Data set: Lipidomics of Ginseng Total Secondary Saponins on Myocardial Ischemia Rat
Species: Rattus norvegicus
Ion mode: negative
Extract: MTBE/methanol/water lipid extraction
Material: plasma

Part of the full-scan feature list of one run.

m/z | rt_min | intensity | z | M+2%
951.679 | 16.02 | 1.4e3 | - | -
851.565 | 16.08 | 2.1e3 | - | -
829.508 | 16.08 | 9.6e2 | - | -
750.529 | 16.10 | 1.3e3 | - | -
832.497 | 16.11 | 2.4e3 | - | -
842.471 | 16.11 | 1.8e3 | - | -
779.520 | 16.13 | 4.0e3 | - | -
871.552 | 16.13 | 1.3e3 | - | -
954.853 | 16.15 | 5.4e3 | 1 | -
801.543 | 16.15 | 1.3e3 | - | -
1121.926 | 16.17 | 4.2e3 | 1 | -
801.503 | 16.17 | 4.2e3 | - | -
968.824 | 16.17 | 4.0e3 | - | -
418.294 | 16.17 | 1.4e3 | - | -
1004.868 | 16.19 | 4.8e3 | 1 | -
928.836 | 16.19 | 4.5e3 | 1 | -
995.842 | 16.19 | 4.2e3 | 1 | -
1046.841 | 16.19 | 2.8e3 | - | -
905.579 | 16.19 | 2.0e3 | - | -
568.362 | 16.19 | 1.6e3 | - | -
855.661 | 16.19 | 1.5e3 | - | -
1095.910 | 16.20 | 4.1e3 | 1 | -
969.828 | 16.22 | 3.9e3 | - | -
745.485 | 16.22 | 1.2e3 | - | -
952.836 | 16.26 | 1.2e4 | 1 | -
951.679 | 16.26 | 1.6e3 | - | -
1144.893 | 16.28 | 6.6e3 | 1 | -
1069.894 | 16.28 | 3.3e3 | - | -
828.581 | 16.28 | 1.3e3 | - | -
946.774 | 16.30 | 2.6e3 | - | -
775.487 | 16.30 | 2.3e3 | - | -
920.759 | 16.31 | 3.4e3 | - | -
883.495 | 16.35 | 1.7e3 | - | -
678.361 | 16.39 | 2.0e3 | - | -
879.597 | 16.39 | 2.0e3 | - | -
792.495 | 16.42 | 1.4e3 | - | -
748.570 | 16.42 | 1.2e3 | - | -
954.852 | 16.44 | 2.4e3 | - | -
894.548 | 16.44 | 2.3e3 | - | -
853.504 | 16.48 | 2.3e3 | - | -
942.853 | 16.50 | 5.8e3 | 1 | -
610.419 | 16.51 | 3.0e3 | - | -
1048.856 | 16.53 | 4.0e3 | 1 | -
1006.884 | 16.53 | 2.7e3 | - | -
992.869 | 16.53 | 2.6e3 | - | -
716.474 | 16.55 | 4.5e3 | - | -
970.839 | 16.57 | 5.7e3 | 1 | 38
997.858 | 16.57 | 4.7e3 | 1 | -
600.390 | 16.57 | 3.2e3 | - | -
830.563 | 16.61 | 1.5e3 | - | -
744.424 | 16.62 | 2.9e3 | 1 | -
951.681 | 16.66 | 2.3e3 | - | -
966.664 | 16.68 | 1.5e3 | - | -
885.552 | 16.68 | 1.5e3 | - | -
717.478 | 16.68 | 1.2e3 | - | -
832.496 | 16.70 | 1.5e3 | - | -
898.581 | 16.73 | 1.9e3 | - | -
842.471 | 16.73 | 1.5e3 | - | -
930.852 | 16.75 | 4.6e3 | - | -
568.363 | 16.75 | 1.3e3 | - | -
627.409 | 16.77 | 2.5e3 | - | -
904.835 | 16.77 | 2.4e3 | - | -
894.548 | 16.77 | 2.0e3 | - | -
745.485 | 16.77 | 1.5e3 | - | -
931.855 | 16.81 | 3.6e3 | - | -
956.867 | 16.84 | 1.4e4 | 1 | 26
1123.941 | 16.84 | 8.1e3 | 1 | 38
941.639 | 16.84 | 2.2e3 | - | -
781.462 | 16.86 | 1.9e3 | - | -
762.521 | 16.88 | 1.5e3 | - | -
994.884 | 16.90 | 9.4e3 | 1 | 22
1048.856 | 16.90 | 5.3e3 | 1 | -
997.858 | 16.90 | 4.7e3 | 1 | -
1038.826 | 16.90 | 1.9e3 | - | -
970.839 | 16.92 | 6.8e3 | 1 | -
555.304 | 16.92 | 1.8e3 | - | -
780.523 | 16.92 | 1.3e3 | - | -
853.503 | 16.92 | 1.3e3 | - | -
792.534 | 16.93 | 1.1e3 | - | -
1097.926 | 16.95 | 6.4e3 | 1 | -
805.580 | 16.95 | 1.2e3 | - | -
792.495 | 16.97 | 1.4e3 | - | -
828.583 | 16.99 | 8.6e2 | - | -
678.360 | 17.01 | 2.0e3 | - | -
966.664 | 17.06 | 1.5e3 | - | -
747.567 | 17.08 | 1.8e3 | - | -
931.856 | 17.08 | 1.7e3 | - | -
970.883 | 17.13 | 1.9e3 | - | -
885.552 | 17.15 | 2.5e3 | - | -
602.387 | 17.15 | 1.4e3 | - | -
745.484 | 17.15 | 1.1e3 | - | -
918.852 | 17.17 | 3.0e3 | 1 | -
994.884 | 17.19 | 9.4e3 | 1 | -
851.565 | 17.21 | 1.7e3 | - | -
418.294 | 17.23 | 1.8e3 | - | -
780.524 | 17.23 | 1.4e3 | - | -
860.696 | 17.24 | 1.3e3 | - | -
713.454 | 17.24 | 1.3e3 | - | -
802.507 | 17.26 | 1.2e3 | - | -
1111.941 | 17.28 | 3.3e3 | - | -
792.495 | 17.28 | 1.8e3 | - | -
736.480 | 17.30 | 1.6e3 | - | -
837.570 | 17.33 | 1.2e3 | - | -
555.303 | 17.35 | 1.2e3 | - | -
802.506 | 17.41 | 1.2e3 | - | -
898.580 | 17.43 | 2.1e3 | - | -
951.679 | 17.43 | 1.8e3 | - | -
959.887 | 17.44 | 1.8e3 | - | -
832.498 | 17.46 | 1.6e3 | - | -
870.550 | 17.48 | 2.0e3 | - | -
932.868 | 17.50 | 8.9e3 | 1 | -
958.883 | 17.50 | 4.0e3 | - | -
884.517 | 17.52 | 1.1e3 | - | -
418.294 | 17.53 | 1.5e3 | - | -
858.680 | 17.59 | 1.6e3 | - | -
602.388 | 17.61 | 2.1e3 | - | -
837.570 | 17.63 | 1.3e3 | - | -
1125.956 | 17.64 | 8.0e3 | 1 | -
413.279 | 17.66 | 1.4e3 | - | -
601.394 | 17.72 | 2.1e3 | - | -
959.886 | 17.75 | 1.4e3 | - | -
747.567 | 17.79 | 2.2e3 | - | -
717.478 | 17.84 | 2.3e3 | - | -
932.868 | 17.86 | 4.6e3 | 1 | -
946.883 | 17.86 | 2.9e3 | - | -
958.883 | 17.86 | 1.9e3 | - | -
413.279 | 17.92 | 9.8e2 | - | -
870.549 | 18.03 | 1.8e3 | - | -
941.640 | 18.05 | 1.9e3 | - | -
802.505 | 18.05 | 1.4e3 | - | -
805.478 | 18.08 | 1.6e3 | - | -
678.361 | 18.08 | 1.6e3 | - | -
905.579 | 18.12 | 2.5e3 | - | -
568.364 | 18.12 | 1.6e3 | - | -
602.388 | 18.21 | 1.5e3 | - | -
828.500 | 18.23 | 1.6e3 | - | -
792.495 | 18.23 | 1.4e3 | - | -
960.899 | 18.25 | 2.7e3 | - | -
966.663 | 18.25 | 2.4e3 | - | -
804.579 | 18.25 | 2.0e3 | - | -
855.583 | 18.28 | 2.0e3 | - | -
413.279 | 18.30 | 1.1e3 | - | -
740.474 | 18.32 | 1.4e3 | - | -
851.565 | 18.34 | 2.3e3 | - | -
870.548 | 18.34 | 2.0e3 | - | -
855.584 | 18.41 | 2.1e3 | - | -
898.578 | 18.41 | 1.3e3 | - | -
792.494 | 18.43 | 1.5e3 | - | -
555.304 | 18.45 | 1.3e3 | - | -
601.394 | 18.46 | 1.8e3 | - | -
853.501 | 18.46 | 1.2e3 | - | -
951.679 | 18.52 | 1.4e3 | - | -
885.552 | 18.57 | 1.8e3 | - | -
960.899 | 18.59 | 2.3e3 | - | -
744.424 | 18.61 | 1.8e3 | - | -
781.463 | 18.61 | 8.9e2 | - | -
678.360 | 18.63 | 1.7e3 | - | -
961.902 | 18.66 | 2.0e3 | - | -
836.567 | 18.68 | 2.4e3 | - | -
749.525 | 18.72 | 3.1e3 | - | -
418.294 | 18.77 | 1.6e3 | - | -
413.279 | 18.77 | 1.5e3 | - | -
885.553 | 18.79 | 1.7e3 | - | -
505.333 | 18.85 | 3.1e3 | - | -
713.456 | 18.85 | 1.4e3 | - | -
894.548 | 18.90 | 2.3e3 | - | -
849.564 | 18.94 | 8.6e2 | - | -
627.409 | 18.97 | 4.3e3 | - | -
802.505 | 18.99 | 1.1e3 | - | -
878.593 | 19.01 | 2.5e3 | - | -
855.583 | 19.01 | 2.1e3 | - | -
858.680 | 19.01 | 1.1e3 | - | -
717.478 | 19.03 | 1.9e3 | - | -
805.478 | 19.05 | 1.5e3 | - | -
744.424 | 19.07 | 2.2e3 | - | -
885.552 | 19.07 | 1.4e3 | - | -
951.680 | 19.08 | 1.7e3 | - | -
747.567 | 19.08 | 1.4e3 | - | -
836.567 | 19.12 | 1.7e3 | - | -
601.394 | 19.12 | 1.4e3 | - | -
859.693 | 19.21 | 2.3e3 | - | -
602.387 | 19.23 | 2.0e3 | - | -
852.499 | 19.23 | 1.3e3 | - | -
851.565 | 19.30 | 1.7e3 | - | -
853.504 | 19.30 | 1.3e3 | - | -
816.510 | 19.32 | 1.7e3 | - | -
785.515 | 19.34 | 2.0e3 | - | -
855.583 | 19.41 | 2.3e3 | - | -
826.534 | 19.43 | 1.2e3 | - | -
568.363 | 19.43 | 1.1e3 | - | -
601.394 | 19.45 | 1.6e3 | - | -
744.424 | 19.50 | 2.0e3 | - | -
885.553 | 19.54 | 1.1e3 | - | -
852.500 | 19.58 | 2.1e3 | - | -
781.462 | 19.58 | 1.8e3 | - | -
802.506 | 19.59 | 1.1e3 | - | -
792.495 | 19.61 | 2.4e3 | - | -
717.478 | 19.67 | 1.4e3 | - | -
775.486 | 19.67 | 1.3e3 | - | -
805.478 | 19.69 | 1.6e3 | - | -
967.669 | 19.70 | 1.6e3 | - | -
942.643 | 19.78 | 1.8e3 | - | -
851.565 | 19.83 | 1.2e3 | - | -
785.516 | 19.87 | 1.9e3 | - | -
816.510 | 19.89 | 2.0e3 | - | -
852.502 | 19.96 | 2.2e3 | - | -
713.457 | 19.96 | 1.8e3 | - | -
801.502 | 20.01 | 2.2e3 | - | -
878.594 | 20.05 | 2.0e3 | - | -
610.419 | 20.07 | 2.3e3 | - | -
747.567 | 20.07 | 1.6e3 | - | -
836.567 | 20.10 | 2.1e3 | 1 | -
413.279 | 20.10 | 1.5e3 | - | -
859.692 | 20.14 | 1.7e3 | - | -
830.562 | 20.16 | 1.8e3 | - | -
555.304 | 20.18 | 2.0e3 | - | -
801.502 | 20.21 | 2.1e3 | - | -
718.531 | 20.27 | 2.2e3 | - | -
857.677 | 20.29 | 1.8e3 | - | -
851.566 | 20.29 | 1.2e3 | - | -
836.567 | 20.30 | 1.9e3 | - | -
855.583 | 20.36 | 2.4e3 | - | -
942.647 | 20.36 | 1.4e3 | - | -
805.411 | 20.38 | 3.2e3 | - | -
505.333 | 20.40 | 2.2e3 | - | -
744.424 | 20.40 | 1.8e3 | - | -
951.680 | 20.41 | 1.9e3 | - | -
745.483 | 20.43 | 1.8e3 | - | -
779.520 | 20.45 | 2.1e3 | - | -
853.499 | 20.45 | 1.0e3 | - | -
785.516 | 20.49 | 1.7e3 | - | -
792.494 | 20.52 | 1.9e3 | - | -
747.567 | 20.54 | 1.3e3 | - | -
885.552 | 20.58 | 1.9e3 | - | -
966.664 | 20.61 | 2.6e3 | - | -
628.413 | 20.61 | 1.5e3 | - | -
801.502 | 20.63 | 1.9e3 | - | -
852.501 | 20.63 | 1.7e3 | - | -
837.571 | 20.63 | 1.6e3 | - | -
830.564 | 20.74 | 1.6e3 | - | -
884.517 | 20.76 | 1.4e3 | - | -
781.462 | 20.78 | 1.8e3 | - | -
717.477 | 20.80 | 1.3e3 | - | -
805.479 | 20.81 | 1.6e3 | - | -
737.484 | 20.81 | 1.4e3 | - | -
828.501 | 20.83 | 1.1e3 | - | -
742.500 | 20.85 | 3.6e3 | - | -
905.579 | 20.87 | 2.6e3 | - | -
878.594 | 20.87 | 2.2e3 | - | -
851.566 | 20.87 | 1.7e3 | - | -
828.571 | 20.91 | 3.0e3 | - | -
870.547 | 20.94 | 1.0e3 | - | -
762.514 | 20.96 | 1.2e3 | - | -
747.567 | 21.03 | 1.1e3 | - | -
744.423 | 21.05 | 1.3e3 | - | -
941.640 | 21.11 | 2.0e3 | - | -
826.535 | 21.11 | 1.2e3 | - | -
740.474 | 21.11 | 1.0e3 | - | -
859.693 | 21.12 | 1.5e3 | - | -
602.388 | 21.20 | 1.8e3 | - | -
836.568 | 21.22 | 2.3e3 | - | -
804.579 | 21.22 | 1.6e3 | - | -
762.514 | 21.25 | 1.7e3 | - | -
802.505 | 21.31 | 1.2e3 | - | -
678.361 | 21.38 | 1.2e3 | - | -
747.567 | 21.40 | 1.6e3 | - | -
951.679 | 21.42 | 2.1e3 | - | -
878.592 | 21.42 | 1.6e3 | - | -
839.597 | 21.42 | 1.3e3 | - | -
713.453 | 21.42 | 9.5e2 | - | -
745.484 | 21.43 | 2.3e3 | - | -
725.510 | 21.47 | 4.0e3 | - | -
413.279 | 21.51 | 1.0e3 | - | -
762.514 | 21.56 | 1.1e3 | - | -
505.333 | 21.58 | 2.1e3 | - | -
859.693 | 21.58 | 1.6e3 | - | -
555.304 | 21.60 | 2.2e3 | - | -
870.549 | 21.60 | 1.9e3 | - | -
857.677 | 21.60 | 1.6e3 | - | -
852.499 | 21.60 | 1.5e3 | - | -
713.458 | 21.63 | 1.5e3 | - | -
805.478 | 21.63 | 1.1e3 | - | -
878.593 | 21.69 | 1.3e3 | - | -
747.567 | 21.69 | 1.1e3 | - | -
785.515 | 21.71 | 1.8e3 | - | -
830.561 | 21.73 | 1.3e3 | - | -
717.477 | 21.74 | 1.9e3 | - | -
802.505 | 21.74 | 1.2e3 | - | -
610.419 | 21.76 | 2.5e3 | - | -
966.663 | 21.76 | 2.3e3 | - | -
839.596 | 21.76 | 1.2e3 | - | -
905.579 | 21.82 | 3.5e3 | - | -
781.462 | 21.82 | 1.7e3 | - | -
941.640 | 21.84 | 2.1e3 | - | -
816.510 | 21.84 | 1.6e3 | - | -
601.394 | 21.85 | 1.7e3 | - | -
832.498 | 21.89 | 1.2e3 | - | -
826.531 | 21.89 | 8.0e2 | - | -
878.593 | 21.94 | 1.8e3 | - | -
740.476 | 21.94 | 1.3e3 | - | -
602.388 | 22.02 | 1.8e3 | - | -
713.457 | 22.02 | 1.5e3 | - | -
413.279 | 22.02 | 1.3e3 | - | -
555.304 | 22.09 | 2.6e3 | - | -
792.495 | 22.09 | 2.0e3 | - | -
884.520 | 22.09 | 1.3e3 | - | -
611.377 | 22.13 | 1.9e3 | - | -
744.424 | 22.15 | 1.3e3 | - | -
781.462 | 22.16 | 1.2e3 | - | -
837.571 | 22.22 | 1.2e3 | - | -
762.514 | 22.22 | 9.9e2 | - | -
779.521 | 22.29 | 1.5e3 | - | -
870.549 | 22.29 | 1.5e3 | - | -
839.597 | 22.29 | 1.3e3 | - | -
816.509 | 22.31 | 1.5e3 | - | -
942.644 | 22.31 | 1.4e3 | - | -
849.565 | 22.31 | 1.2e3 | - | -
747.568 | 22.38 | 9.9e2 | - | -
749.526 | 22.40 | 2.5e3 | - | -
801.502 | 22.44 | 1.5e3 | - | -
836.568 | 22.45 | 2.6e3 | - | -
611.377 | 22.47 | 2.2e3 | - | -
884.519 | 22.47 | 1.2e3 | - | -
878.592 | 22.49 | 1.6e3 | - | -
717.477 | 22.55 | 1.7e3 | - | -
413.279 | 22.56 | 1.4e3 | - | -
610.419 | 22.62 | 2.1e3 | - | -
857.677 | 22.62 | 1.9e3 | - | -
941.641 | 22.64 | 2.3e3 | - | -
505.333 | 22.67 | 1.5e3 | - | -
611.376 | 22.69 | 2.3e3 | - | -
717.478 | 22.75 | 1.5e3 | - | -
839.598 | 22.78 | 1.1e3 | - | -
602.387 | 22.84 | 1.5e3 | - | -
836.568 | 22.86 | 2.3e3 | - | -
951.679 | 22.87 | 1.5e3 | - | -
878.593 | 22.89 | 1.7e3 | - | -
884.518 | 22.93 | 1.2e3 | - | -
781.462 | 22.95 | 1.9e3 | - | -
830.563 | 22.96 | 2.0e3 | - | -
747.567 | 22.98 | 1.4e3 | - | -
555.304 | 23.00 | 2.0e3 | - | -
713.457 | 23.00 | 1.2e3 | - | -
745.484 | 23.02 | 1.6e3 | - | -
837.573 | 23.02 | 1.3e3 | - | -
717.476 | 23.09 | 1.3e3 | - | -
966.664 | 23.11 | 2.3e3 | - | -
737.485 | 23.11 | 1.4e3 | - | -
792.494 | 23.15 | 2.1e3 | - | -
951.679 | 23.17 | 1.9e3 | - | -
505.333 | 23.17 | 1.7e3 | - | -
611.376 | 23.17 | 1.7e3 | - | -
713.454 | 23.20 | 1.3e3 | - | -
413.279 | 23.20 | 1.3e3 | - | -
602.387 | 23.22 | 1.4e3 | - | -
610.419 | 23.27 | 2.7e3 | - | -
875.600 | 23.27 | 1.2e3 | - | -
736.481 | 23.31 | 3.7e3 | - | -
717.479 | 23.33 | 1.4e3 | - | -
941.640 | 23.37 | 1.8e3 | - | -
779.521 | 23.37 | 1.6e3 | - | -
855.584 | 23.42 | 2.7e3 | - | -
740.477 | 23.42 | 1.4e3 | - | -
611.377 | 23.44 | 1.7e3 | - | -
785.516 | 23.46 | 1.5e3 | - | -
804.581 | 23.48 | 1.1e3 | - | -
781.463 | 23.49 | 1.3e3 | - | -
602.388 | 23.53 | 1.7e3 | - | -
713.456 | 23.53 | 9.7e2 | - | -
836.628 | 23.62 | 8.4e2 | - | -
816.510 | 23.68 | 1.3e3 | - | -
859.693 | 23.68 | 1.3e3 | - | -
849.566 | 23.69 | 8.5e2 | - | -
884.518 | 23.71 | 1.1e3 | - | -
717.477 | 23.71 | 1.1e3 | - | -
801.502 | 23.82 | 1.6e3 | - | -
